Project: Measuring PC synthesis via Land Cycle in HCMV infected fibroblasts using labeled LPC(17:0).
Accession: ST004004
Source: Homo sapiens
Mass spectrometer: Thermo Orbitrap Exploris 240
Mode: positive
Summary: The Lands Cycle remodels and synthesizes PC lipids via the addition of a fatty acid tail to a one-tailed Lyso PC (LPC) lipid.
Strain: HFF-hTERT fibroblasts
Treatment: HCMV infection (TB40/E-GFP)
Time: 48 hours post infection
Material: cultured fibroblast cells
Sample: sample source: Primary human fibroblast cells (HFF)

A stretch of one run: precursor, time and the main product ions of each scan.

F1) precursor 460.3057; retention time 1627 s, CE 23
m/e,Relative
178.1619,100
181.9586,77
258.8112,88
374.9736,91

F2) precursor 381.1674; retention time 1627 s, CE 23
m/e,Relative
136.8771,1
224.0873,2
291.2700,2
368.1682,2
381.1672,100

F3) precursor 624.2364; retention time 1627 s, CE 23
m/e,Relative
90.1239,38
93.0061,38
110.0637,39
221.0851,59
229.8352,40
239.0949,55
295.1033,100
336.8997,42
369.1223,68
505.8072,40
517.8925,44
542.2825,42

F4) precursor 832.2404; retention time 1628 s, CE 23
m/e,Relative
133.0863,5
135.8400,5
202.0888,9
221.0837,14
239.0954,19
281.0512,12
299.0619,25
303.7625,6
354.9038,6
355.0701,100
359.0283,7
415.0372,11
429.0895,16
499.1060,6
733.1135,6

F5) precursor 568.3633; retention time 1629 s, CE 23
m/e,Relative
69.0998,58
202.0889,100
215.9286,47
448.8770,46
493.3797,50

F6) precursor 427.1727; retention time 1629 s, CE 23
m/e,Relative
76.0692,5
329.2931,6
345.3084,6
371.2220,12
427.1730,100

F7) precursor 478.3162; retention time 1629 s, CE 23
m/e,Relative
114.9547,97
119.9439,93
130.8986,79
164.8442,96
277.9583,92
318.1651,76
354.3752,82
450.6661,100

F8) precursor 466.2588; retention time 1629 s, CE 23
m/e,Relative
83.0440,95
190.8899,99
202.8138,87
420.8579,100

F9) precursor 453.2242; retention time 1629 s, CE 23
m/e,Relative
51.1340,7
56.6278,7
67.7312,8
68.5092,8
78.4007,9
85.8847,7
107.2316,7
119.7843,7
128.2758,7
158.3705,8
179.3642,7
208.8659,7
453.2245,100

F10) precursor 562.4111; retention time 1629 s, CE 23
m/e,Relative
90.8141,80
94.2112,100
103.9714,81
120.2899,94

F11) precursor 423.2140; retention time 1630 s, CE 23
m/e,Relative
65.0526,2
79.9605,2
203.0704,2
234.0573,2
256.2560,2
348.9479,2
423.2138,100

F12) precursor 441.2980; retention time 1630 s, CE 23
m/e,Relative
76.9830,8
254.0218,8
351.8476,8
441.2970,100

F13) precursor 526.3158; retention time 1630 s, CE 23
m/e,Relative
67.0055,31
68.0061,32
80.8782,33
89.0596,41
112.0972,38
118.8734,34
229.0275,33
327.2013,100
344.8250,37
349.9401,38
353.8707,35
375.1826,36
441.2238,37

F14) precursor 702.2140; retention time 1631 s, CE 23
m/e,Relative
161.0859,76
240.2686,84
292.1585,85
355.0696,100
371.3498,84
409.3396,94
663.3479,87

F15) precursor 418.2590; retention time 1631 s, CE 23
m/e,Relative
55.1975,93
60.3323,86
60.6076,81
72.8398,98
79.1650,84
82.4667,100
94.4821,87
101.9680,88
139.2438,81
186.3560,94

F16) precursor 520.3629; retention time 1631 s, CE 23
m/e,Relative
77.0472,100
99.8939,90
119.1394,93
222.9008,85
267.8504,92
416.0375,91

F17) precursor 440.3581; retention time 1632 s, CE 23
m/e,Relative
52.0613,71
63.0292,80
70.9171,76
80.0639,88
121.9996,69
206.0086,75
219.8183,69
326.9279,86
423.3296,100

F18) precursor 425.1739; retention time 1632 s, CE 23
m/e,Relative
132.8982,11
273.1497,10
407.2918,13
425.1745,100

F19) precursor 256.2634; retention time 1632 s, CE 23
m/e,Relative
256.2632,100

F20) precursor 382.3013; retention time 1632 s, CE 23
m/e,Relative
51.9334,5
63.9187,5
86.0643,5
168.9941,5
177.1387,5
180.0416,5
199.1461,5
285.2757,5
288.0806,5
311.6743,6
382.3008,100

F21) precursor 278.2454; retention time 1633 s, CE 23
m/e,Relative
54.0313,10
74.0783,15
88.8619,11
149.0235,30
169.0065,13
199.1485,11
202.0656,20
278.2453,100

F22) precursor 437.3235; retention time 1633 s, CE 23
m/e,Relative
51.0422,8
70.0722,6
133.0859,7
210.1237,7
218.7461,8
301.2110,8
437.3239,100

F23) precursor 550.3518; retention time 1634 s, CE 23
m/e,Relative
59.9714,77
104.0345,85
196.9591,100
217.1156,86
244.2416,94
339.2719,80
355.2376,78
402.0879,95
493.0311,80
509.9708,85

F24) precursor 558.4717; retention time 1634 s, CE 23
m/e,Relative
71.8901,60
93.1235,62
95.9351,63
105.9860,61
106.0913,64
149.8187,69
397.3313,100
541.3956,70

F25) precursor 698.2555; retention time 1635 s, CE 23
m/e,Relative
85.0574,23
104.9783,23
119.9561,23
165.0586,25
221.0844,82
239.0953,80
254.1733,23
295.1029,92
321.0945,22
334.1675,22
355.0697,24
369.1226,100
395.3169,25

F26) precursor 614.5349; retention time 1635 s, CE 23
m/e,Relative
71.9908,66
133.0859,100
229.0074,79
268.2986,66
357.0670,72
451.0393,68
473.0488,70

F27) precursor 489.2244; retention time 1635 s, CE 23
m/e,Relative
80.9479,2
297.6996,2
297.9863,2
418.9958,5
433.2525,4
489.2251,100

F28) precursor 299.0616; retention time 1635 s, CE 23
m/e,Relative
175.7828,32
225.1276,89
299.0615,100

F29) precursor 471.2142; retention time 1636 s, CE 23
m/e,Relative
114.0007,6
164.1245,6
202.0656,10
215.0126,6
225.8937,5
414.4050,7
471.2138,100

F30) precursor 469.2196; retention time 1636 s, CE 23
m/e,Relative
60.0376,7
121.0616,7
173.1947,7
179.1243,6
469.2198,100

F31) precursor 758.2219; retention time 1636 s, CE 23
m/e,Relative
149.0452,8
167.0557,7
184.0736,9
202.0886,5
221.0839,17
225.0428,4
239.0944,14
281.0512,30
295.1037,10
299.0618,100
341.0194,9
355.0701,41
359.0287,25
415.0363,37
429.0887,57
503.1073,55
504.1073,5
758.2228,4

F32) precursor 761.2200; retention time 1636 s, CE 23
m/e,Relative
95.0519,8
184.0732,100
282.0520,8
299.0625,28
300.0631,13
301.0593,11
302.0617,9
355.0710,10
356.0700,10
357.0687,14
360.0317,11
417.0324,11
430.0895,13
431.0890,15
432.0872,10
505.1068,15
506.1051,10
730.8881,8

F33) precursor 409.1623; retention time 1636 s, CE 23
m/e,Relative
59.0585,7
93.8563,8
202.2384,8
242.2092,8
255.7785,7
339.8094,6
409.1624,100

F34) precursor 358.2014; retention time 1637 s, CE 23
m/e,Relative
86.9684,46
358.2007,100

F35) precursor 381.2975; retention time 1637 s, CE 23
m/e,Relative
58.9734,1
110.1282,1
114.9172,1
201.0103,1
381.2975,100

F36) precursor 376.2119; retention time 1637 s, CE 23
m/e,Relative
69.9488,61
84.9357,63
145.0802,63
158.9253,68
159.9119,66
192.1546,70
197.2005,59
376.2141,100

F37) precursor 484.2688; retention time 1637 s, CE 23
m/e,Relative
89.0599,14
123.0357,10
133.0856,10
210.8458,10
340.7482,9
375.2722,9
385.8845,9
396.0125,10
399.1787,21
428.2898,11
467.3570,14
484.2749,100

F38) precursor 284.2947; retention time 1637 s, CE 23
m/e,Relative
284.2944,100

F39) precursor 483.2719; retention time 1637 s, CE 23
m/e,Relative
142.1868,3
231.8912,3
238.0926,3
329.8950,3
427.1422,3
427.2828,10
483.2716,100

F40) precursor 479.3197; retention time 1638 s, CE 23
m/e,Relative
80.1074,50
185.9324,59
202.0889,100
207.8742,49
277.9848,54
462.8109,65

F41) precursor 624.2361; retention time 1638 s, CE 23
m/e,Relative
212.9299,40
239.0950,64
253.9424,40
295.1034,100
336.6913,48
369.1227,58
501.2570,42
610.2961,49

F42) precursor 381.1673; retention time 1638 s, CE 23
m/e,Relative
145.8558,2
202.0658,3
230.2760,2
296.1902,2
381.1671,100

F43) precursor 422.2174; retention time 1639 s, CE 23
m/e,Relative
59.0824,81
72.1041,100
81.1070,86
144.9881,84
247.1988,77
404.1069,90
413.3901,83

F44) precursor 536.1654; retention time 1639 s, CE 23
m/e,Relative
82.9553,20
103.0928,18
281.0518,28
299.0620,100
310.3880,19
415.0379,48
476.2863,21
503.1072,38
533.9355,21

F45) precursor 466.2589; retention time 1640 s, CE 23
m/e,Relative
60.0459,100
76.0790,88
110.0478,90
151.9397,94
197.2432,94

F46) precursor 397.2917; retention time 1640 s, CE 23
m/e,Relative
57.9736,20
66.0538,23
81.0698,25
127.1116,45
129.8282,20
145.9801,23
155.1430,42
198.0529,22
203.0707,21
397.2918,100

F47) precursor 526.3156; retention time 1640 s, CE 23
m/e,Relative
74.0758,44
94.0752,56
108.9990,49
133.0859,100
327.1999,85
335.0260,60

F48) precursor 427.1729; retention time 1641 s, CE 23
m/e,Relative
51.0318,4
194.2511,4
254.7159,4
313.9170,5
389.9454,5
391.0804,5
427.1724,100

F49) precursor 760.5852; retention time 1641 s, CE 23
m/e,Relative
184.0732,100
221.0849,23
239.0955,26
281.0519,23
299.0615,81
300.0621,43
301.0584,38
355.0699,29
356.0706,22
357.0690,22
359.0282,29
361.0267,25
416.0382,21
417.0359,30
429.0887,30
431.0868,52
504.1085,22
505.1045,63

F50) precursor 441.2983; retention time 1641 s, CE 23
m/e,Relative
135.0008,6
256.8699,6
307.7111,5
441.2968,100

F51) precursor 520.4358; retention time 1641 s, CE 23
m/e,Relative
101.0279,76
240.9817,87
289.0964,91
318.7696,100
333.9374,80

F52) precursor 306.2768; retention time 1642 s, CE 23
m/e,Relative
74.0602,10
106.1007,10
135.8420,10
199.1606,12
306.2761,100

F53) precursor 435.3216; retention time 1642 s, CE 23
m/e,Relative
60.9699,79
212.1331,100
262.1485,90
305.9821,82

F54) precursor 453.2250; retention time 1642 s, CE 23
m/e,Relative
192.1473,8
421.8492,7
453.2240,100

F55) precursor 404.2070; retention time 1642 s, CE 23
m/e,Relative
60.9776,81
88.9783,100
98.9601,69
109.1227,82
138.1346,75
155.1123,80
163.9856,65
175.2250,84

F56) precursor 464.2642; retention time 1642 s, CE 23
m/e,Relative
61.9870,100
172.0051,73
232.8429,80
246.2456,79

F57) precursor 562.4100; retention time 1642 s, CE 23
m/e,Relative
94.7098,82
98.1805,79
126.2453,91
144.6472,88
155.2478,95
219.0714,84
413.5869,99
461.3805,100

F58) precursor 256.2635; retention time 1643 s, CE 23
m/e,Relative
256.2632,100

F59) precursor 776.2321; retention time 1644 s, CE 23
m/e,Relative
86.0227,80
103.9702,62
178.8310,63
247.9006,59
261.2480,60
355.0696,81
371.1026,100
568.0854,71

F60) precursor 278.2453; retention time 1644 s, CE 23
m/e,Relative
149.0233,100
167.0334,24
200.0544,12
202.0890,23
278.2459,82

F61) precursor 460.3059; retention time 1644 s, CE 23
m/e,Relative
215.7760,88
258.2742,100
373.8951,96
381.9651,85

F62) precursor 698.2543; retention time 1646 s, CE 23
m/e,Relative
80.9481,25
141.0445,21
221.0846,61
235.7398,25
239.0953,62
266.2172,26
295.1028,100
299.0610,37
369.1213,66
379.8749,21

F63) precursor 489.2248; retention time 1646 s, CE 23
m/e,Relative
94.1078,2
211.2274,2
317.2393,2
319.1653,2
360.1768,2
377.1877,7
418.9942,4
433.2511,8
489.2249,100

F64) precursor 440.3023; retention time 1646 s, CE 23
m/e,Relative
85.8784,33
94.0402,37
102.0037,29
117.1123,31
132.8547,38
204.9019,33
321.1153,36
423.3307,38
440.3011,100

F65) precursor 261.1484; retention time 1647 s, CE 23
m/e,Relative
53.8183,76
100.4167,85
109.5747,94
162.7921,84
204.5730,84
209.3953,100
245.4101,88
251.5922,91

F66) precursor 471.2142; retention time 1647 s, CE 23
m/e,Relative
191.1926,6
237.1332,8
245.0131,5
471.2142,100

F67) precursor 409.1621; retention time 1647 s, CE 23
m/e,Relative
53.9641,7
55.0543,8
59.0097,8
248.8077,7
263.0139,7
358.9468,9
409.1623,100

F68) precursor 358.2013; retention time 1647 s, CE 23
m/e,Relative
325.9863,54
358.2009,100

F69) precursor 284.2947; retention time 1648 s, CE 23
m/e,Relative
284.2945,100

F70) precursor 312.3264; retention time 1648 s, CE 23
m/e,Relative
61.9963,3
82.9516,3
205.0632,3
299.0616,3
312.3259,100

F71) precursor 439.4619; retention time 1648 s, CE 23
m/e,Relative
81.8702,89
103.1195,100
130.1022,90
214.7813,91
273.2182,97
431.7311,90

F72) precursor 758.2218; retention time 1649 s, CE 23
m/e,Relative
149.0452,14
167.0555,9
184.0737,10
221.0845,18
225.0434,14
239.0951,19
281.0508,39
295.1037,8
299.0617,100
341.0185,11
355.0696,45
359.0282,33
369.1245,5
415.0363,53
429.0883,74
475.0026,7
503.1065,58
758.2236,9

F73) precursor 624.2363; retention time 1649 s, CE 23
m/e,Relative
88.9783,59
221.0845,85
239.0953,100
295.1035,100

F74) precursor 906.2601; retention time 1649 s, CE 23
m/e,Relative
199.8753,33
221.0848,43
297.3577,35
299.0615,47
355.0703,100
429.0888,80
